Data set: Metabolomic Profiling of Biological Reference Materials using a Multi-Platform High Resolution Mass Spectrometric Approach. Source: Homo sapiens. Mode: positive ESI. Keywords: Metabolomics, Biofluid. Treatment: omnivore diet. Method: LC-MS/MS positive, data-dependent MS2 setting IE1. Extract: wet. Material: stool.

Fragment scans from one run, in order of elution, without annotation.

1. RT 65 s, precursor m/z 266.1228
[79.8822,3]
[82.8978,4]
[86.9758,3]
[142.9820,10]
[153.1636,3]
[156.9973,31]
[183.0099,5]
[185.0297,11]
[191.7713,3]
[197.0288,14]
[199.0443,50]
[241.0910,100]
[243.1065,51]
[266.1239,11]

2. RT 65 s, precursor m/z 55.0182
[51.0233,4]
[53.0025,37]
[53.0389,100]
[55.0182,12]

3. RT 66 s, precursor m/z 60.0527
[53.9696,1]
[60.0528,100]

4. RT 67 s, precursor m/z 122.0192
[60.9869,2]
[62.9293,12]
[66.0584,2]
[78.9970,2]
[79.0543,9]
[93.9005,2]
[97.0077,17]
[99.0032,5]
[105.0334,14]
[105.8998,2]
[116.9663,4]
[122.0192,100]

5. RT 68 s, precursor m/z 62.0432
[50.1038,3]
[53.7891,3]
[54.2933,3]
[62.0432,100]

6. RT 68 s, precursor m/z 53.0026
[50.0155,1]
[51.0233,3]
[53.0026,100]

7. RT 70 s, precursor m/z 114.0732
[72.0808,4]
[72.9371,100]
[73.0467,4]
[90.9476,61]
[91.0573,18]
[108.9582,17]

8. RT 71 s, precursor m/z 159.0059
[55.9347,29]
[72.9371,5]
[88.9684,5]
[90.9476,5]
[97.0076,33]
[105.0033,6]
[106.9919,33]
[107.9950,11]
[116.9661,6]
[125.0025,100]
[125.9613,6]
[126.0059,30]
[128.9508,26]
[131.0192,7]
[131.1179,44]
[135.9453,15]
[146.9614,24]
[153.9557,15]

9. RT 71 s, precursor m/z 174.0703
[97.0077,60]
[124.0791,12]
[132.0807,27]
[151.0546,100]

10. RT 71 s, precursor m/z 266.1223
[52.9244,4]
[108.0183,4]
[116.9657,6]
[142.9824,9]
[156.9975,35]
[159.0132,7]
[185.0288,11]
[197.0287,14]
[199.0439,48]
[225.0974,6]
[241.0909,100]
[243.1065,54]
[266.1230,8]

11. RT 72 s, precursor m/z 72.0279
[51.0165,2]
[51.5149,4]
[55.0546,50]
[56.0498,3]
[57.0576,18]
[58.9980,7]
[59.5213,17]
[59.9988,15]
[60.0216,52]
[60.5201,100]
[60.9580,4]
[60.9955,26]
[61.0218,3]
[62.5242,2]
[68.5265,10]
[69.0269,50]
[69.5252,76]
[72.0279,76]

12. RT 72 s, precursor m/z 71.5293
[50.5160,4]
[55.0545,5]
[58.9980,25]
[59.5213,100]
[59.9988,6]
[60.0216,21]
[60.5201,22]
[60.9955,4]
[62.0238,3]
[68.5264,46]
[69.0268,11]
[69.5252,10]
[71.5296,16]

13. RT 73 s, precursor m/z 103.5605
[56.9651,30]
[58.0654,2]
[71.9519,7]
[84.9597,100]
[85.9630,4]
[97.0076,7]

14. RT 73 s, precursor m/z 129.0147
[59.9986,2]
[68.9822,7]
[69.9829,24]
[82.0138,2]
[83.0143,22]
[86.9927,16]
[87.9933,51]
[100.0243,10]
[101.0251,100]
[105.0033,28]
[106.0040,90]
[111.0095,13]
[118.0349,4]
[119.0292,10]
[119.0358,37]
[123.0138,6]
[124.0146,19]

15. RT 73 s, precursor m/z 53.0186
[50.0155,28]
[51.0233,100]

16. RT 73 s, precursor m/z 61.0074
[56.9651,100]

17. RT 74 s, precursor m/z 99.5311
[58.9980,79]
[77.0083,37]
[82.0137,100]
[95.0190,8]

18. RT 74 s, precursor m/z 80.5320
[53.0025,5]
[53.0389,11]
[56.0048,4]
[56.9649,5]
[58.9981,20]
[59.9989,5]
[60.0218,17]
[60.9579,31]
[69.0239,7]
[69.0272,7]
[71.0291,100]
[72.0280,34]
[77.0085,7]

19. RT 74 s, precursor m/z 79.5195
[56.9651,100]
[58.5048,4]
[58.9980,4]
[59.5213,17]
[67.5100,21]
[68.5265,8]
[71.0291,35]
[76.5151,21]
[77.0083,4]
[77.0129,2]

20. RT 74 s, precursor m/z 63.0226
[51.0165,2]
[51.5148,6]
[58.9980,7]
[59.5214,11]
[59.9988,18]
[60.0217,51]
[60.5201,100]
[60.9579,2]
[60.9956,30]

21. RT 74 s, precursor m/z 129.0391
[59.9986,2]
[68.9822,8]
[69.9829,25]
[82.0138,2]
[83.0142,24]
[86.9927,18]
[87.9933,56]
[100.0243,10]
[101.0251,100]
[105.0033,29]
[106.0040,91]
[111.0095,12]
[118.0349,4]
[119.0297,10]
[119.0359,36]
[123.0139,5]
[124.0147,19]

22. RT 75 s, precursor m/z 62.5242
[50.5161,3]
[58.9981,28]
[59.5214,100]
[59.9988,5]
[60.0217,18]
[60.5201,9]
[60.9957,2]

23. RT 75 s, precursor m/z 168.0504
[64.8903,3]
[84.9596,4]
[100.0244,6]
[105.0034,7]
[105.9627,14]
[117.0398,20]
[126.0546,4]
[127.0235,4]
[128.0196,7]
[135.0502,23]
[145.0345,100]
[146.0292,3]
[162.9939,5]
[163.0451,36]
[168.0517,9]

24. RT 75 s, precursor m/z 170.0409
[53.0071,3]
[60.9744,3]
[68.9823,10]
[86.9926,34]
[100.0242,13]
[105.0033,100]
[110.0090,4]
[119.0300,12]
[123.0140,25]
[128.0191,58]
[129.0208,6]
[137.0406,10]
[146.0300,12]
[147.0244,39]
[147.0503,20]
[165.0361,12]
[165.0606,14]

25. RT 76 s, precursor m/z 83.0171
[58.9981,13]
[59.9989,13]
[60.0219,10]
[62.0240,4]
[63.8934,3]
[69.0272,6]
[71.0291,100]
[72.0277,19]
[78.0092,5]
[80.0343,45]
[81.0330,25]

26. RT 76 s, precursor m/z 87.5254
[56.9651,24]
[58.9611,5]
[58.9980,3]
[59.9612,3]
[68.9822,100]
[69.9830,27]
[70.0651,4]
[85.0228,3]

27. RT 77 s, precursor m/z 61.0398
[56.9651,13]
[61.0399,100]

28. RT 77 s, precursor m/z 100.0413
[58.9980,81]
[77.0083,36]
[82.0137,100]
[95.0189,6]

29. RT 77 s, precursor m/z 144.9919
[56.9651,7]
[59.9407,4]
[68.9821,4]
[84.9597,60]
[86.9926,11]
[98.9865,6]
[99.0290,5]
[99.0440,6]
[102.9702,15]
[105.0033,34]
[116.9971,9]
[117.0396,100]
[120.9808,6]
[122.0192,6]
[123.0138,11]
[127.0237,6]
[135.0077,12]
[135.0502,75]

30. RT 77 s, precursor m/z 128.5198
[58.9978,2]
[68.9822,33]
[69.9829,8]
[82.0137,30]
[83.0143,8]
[86.9927,63]
[87.9933,14]
[100.0243,100]
[101.0251,27]
[105.0033,91]
[106.0040,22]
[110.0086,14]
[111.0094,4]
[118.0348,35]
[119.0297,3]
[119.0360,9]
[123.0138,15]
[124.0147,4]

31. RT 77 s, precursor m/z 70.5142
[50.5161,8]
[56.9650,29]
[58.5048,3]
[58.9980,16]
[59.5213,100]
[62.0239,5]
[67.5099,9]
[68.5264,14]

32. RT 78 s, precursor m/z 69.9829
[56.9651,100]
[58.5047,2]
[67.5100,19]

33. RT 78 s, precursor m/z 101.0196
[55.0545,5]
[58.9329,3]
[58.9980,21]
[59.9407,13]
[59.9988,100]
[73.0648,3]
[77.0083,12]
[78.0091,59]
[83.0143,76]
[83.0854,7]
[95.0188,3]
[96.0197,12]

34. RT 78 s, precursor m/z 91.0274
[56.9651,36]
[58.9981,4]
[60.9579,2]
[62.0239,4]
[62.9900,3]
[65.0388,5]
[68.0289,3]
[71.0292,100]
[72.0279,3]
[72.9372,19]
[73.0469,12]
[77.0084,4]
[80.0343,50]
[81.0003,2]
[82.0137,3]
[88.0232,2]

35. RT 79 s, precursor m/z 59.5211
[53.0026,21]
[56.9651,100]
[59.5213,64]

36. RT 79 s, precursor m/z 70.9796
[50.5162,7]
[58.9981,23]
[59.5214,100]
[60.0216,6]
[68.5265,72]
[69.0268,5]

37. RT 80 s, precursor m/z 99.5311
[58.9980,78]
[77.0083,34]
[82.0137,100]
[95.0188,6]

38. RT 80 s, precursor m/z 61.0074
[56.9651,100]

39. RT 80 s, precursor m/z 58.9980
[53.0025,6]
[56.9651,100]
[58.9981,55]

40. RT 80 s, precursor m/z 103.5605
[56.9651,31]
[71.9519,8]
[84.9596,100]
[85.9630,3]
[86.0963,3]
[97.0075,4]

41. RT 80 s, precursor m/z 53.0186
[50.0155,20]
[51.0233,100]

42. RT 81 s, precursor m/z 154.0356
[100.0244,7]
[102.0222,13]
[103.0250,5]
[107.0010,6]
[108.0035,3]
[109.9585,21]
[113.0085,10]
[120.0324,7]
[121.0354,4]
[130.0167,21]
[131.0192,100]
[131.0556,3]
[135.9995,6]
[136.0243,3]
[148.0275,6]
[149.0297,29]
[149.0658,5]
[154.0349,43]

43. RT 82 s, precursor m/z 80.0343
[50.0103,3]
[56.9651,18]
[58.9980,15]
[60.0221,5]
[61.0399,4]
[69.0240,5]
[71.0291,100]
[77.0084,6]
[80.0343,52]

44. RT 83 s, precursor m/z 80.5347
[53.0025,3]
[53.0389,8]
[56.9650,3]
[58.9611,4]
[58.9980,20]
[59.9988,5]
[60.0218,10]
[60.9578,21]
[60.9868,3]
[60.9957,5]
[69.0239,7]
[69.0272,7]
[71.0291,100]
[72.0279,31]
[77.0081,13]
[78.9970,5]

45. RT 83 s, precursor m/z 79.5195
[56.9651,100]
[58.5047,4]
[58.9980,4]
[59.5213,14]
[67.5100,23]
[68.5264,7]
[71.0291,30]
[76.5151,21]
[77.0083,3]

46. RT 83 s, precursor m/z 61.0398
[56.9651,5]
[61.0399,100]

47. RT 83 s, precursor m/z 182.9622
[105.0034,5]
[116.9881,4]
[123.0139,3]
[134.9988,55]
[144.9828,7]
[153.0093,45]
[154.9672,3]
[160.0517,4]
[162.9937,100]
[164.9831,2]
[172.9778,19]
[177.0457,2]
[181.0043,2]

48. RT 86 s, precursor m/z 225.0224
[145.1238,4]
[220.8725,4]
[225.0228,100]

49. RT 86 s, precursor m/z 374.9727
[122.9244,71]
[206.8857,25]
[207.0506,23]
[223.0243,100]

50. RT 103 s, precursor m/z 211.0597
[57.0338,12]
[69.0336,65]
[70.0652,17]
[74.0237,7]
[81.0335,10]
[85.0283,40]
[96.0442,7]
[97.0285,51]
[108.0446,17]
[116.0705,30]
[123.0441,11]
[137.0600,9]
[143.0339,100]
[151.9835,42]
[165.0546,10]
[193.0493,8]
[194.0809,15]
[211.0582,79]

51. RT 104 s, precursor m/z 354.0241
[101.9094,4]
[167.1505,4]
[173.9605,6]
[177.7949,4]
[185.9613,5]
[203.9715,10]
[222.0112,4]
[239.9929,7]
[245.9804,5]
[257.9808,4]
[263.9925,100]
[264.0205,8]
[265.0000,38]
[275.9923,16]
[290.0076,5]
[295.0099,9]
[336.1259,7]
[354.0232,23]

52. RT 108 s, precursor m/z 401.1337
[70.0653,5]
[111.0437,3]
[112.0869,4]
[114.1028,3]
[164.1072,3]
[175.1193,7]
[255.1449,53]
[257.1605,3]
[259.1743,4]
[285.1242,2]
[285.1555,58]
[301.1516,4]
[303.1660,100]
[344.0620,2]

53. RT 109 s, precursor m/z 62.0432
[53.4614,3]
[55.6617,3]
[58.0749,3]
[62.0432,100]

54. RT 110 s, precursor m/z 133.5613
[54.0340,3]
[55.0418,3]
[81.0446,28]
[82.0524,7]
[112.0214,50]
[113.0294,31]
[114.0172,4]
[114.0322,2]
[115.0250,3]
[122.0711,4]
[123.0788,100]
[124.0540,6]
[124.0825,11]
[125.0291,4]
[126.0372,4]

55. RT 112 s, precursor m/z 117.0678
[70.0652,27]
[71.0684,100]

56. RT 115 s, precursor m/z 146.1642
[60.0810,63]
[87.0440,100]

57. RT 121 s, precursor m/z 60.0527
[54.0059,1]
[60.0527,100]

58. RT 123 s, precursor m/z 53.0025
[50.0154,1]
[51.0233,1]
[53.0026,100]

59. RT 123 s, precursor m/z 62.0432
[62.0320,38]
[62.0368,60]
[62.0432,100]

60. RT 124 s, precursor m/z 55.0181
[51.0232,5]
[53.0026,40]
[53.0389,100]
[55.0182,30]

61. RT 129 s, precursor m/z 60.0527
[54.0059,1]
[60.0527,100]

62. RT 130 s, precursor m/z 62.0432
[62.0321,35]
[62.0369,68]
[62.0433,100]

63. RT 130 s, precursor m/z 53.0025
[53.0025,100]
[53.0389,13]

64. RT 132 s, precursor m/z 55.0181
[51.0233,4]
[53.0026,47]
[53.0389,100]
[55.0181,26]

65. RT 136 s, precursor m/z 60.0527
[54.0058,1]
[60.0527,100]

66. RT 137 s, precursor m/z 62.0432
[54.8264,3]
[62.0432,100]

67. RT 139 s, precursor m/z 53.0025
[53.0025,100]
[53.0389,12]

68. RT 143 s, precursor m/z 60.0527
[54.0059,1]
[60.0528,100]

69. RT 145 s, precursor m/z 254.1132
[124.0392,7]
[146.0712,37]
[158.0716,3]
[172.0869,2]
[176.0810,2]
[188.0820,3]
[200.0813,6]
[208.0624,6]
[218.0922,9]
[236.1029,100]
[254.1110,59]

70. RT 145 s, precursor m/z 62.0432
[54.4040,2]
[62.0432,100]

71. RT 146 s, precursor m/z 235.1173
[51.9856,36]
[56.9145,35]
[70.0903,45]
[97.9085,45]
[99.0758,48]
[116.9636,91]
[118.0864,72]
[123.0790,71]
[127.0385,49]
[130.0857,45]
[132.0660,50]
[134.9743,72]
[190.0612,100]
[217.1241,85]

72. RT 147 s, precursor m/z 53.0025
[53.0026,100]
[53.0389,11]

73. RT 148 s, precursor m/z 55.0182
[51.0234,4]
[53.0025,40]
[53.0389,100]
[55.0182,32]

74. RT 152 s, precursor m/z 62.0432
[59.3787,2]
[62.0432,100]
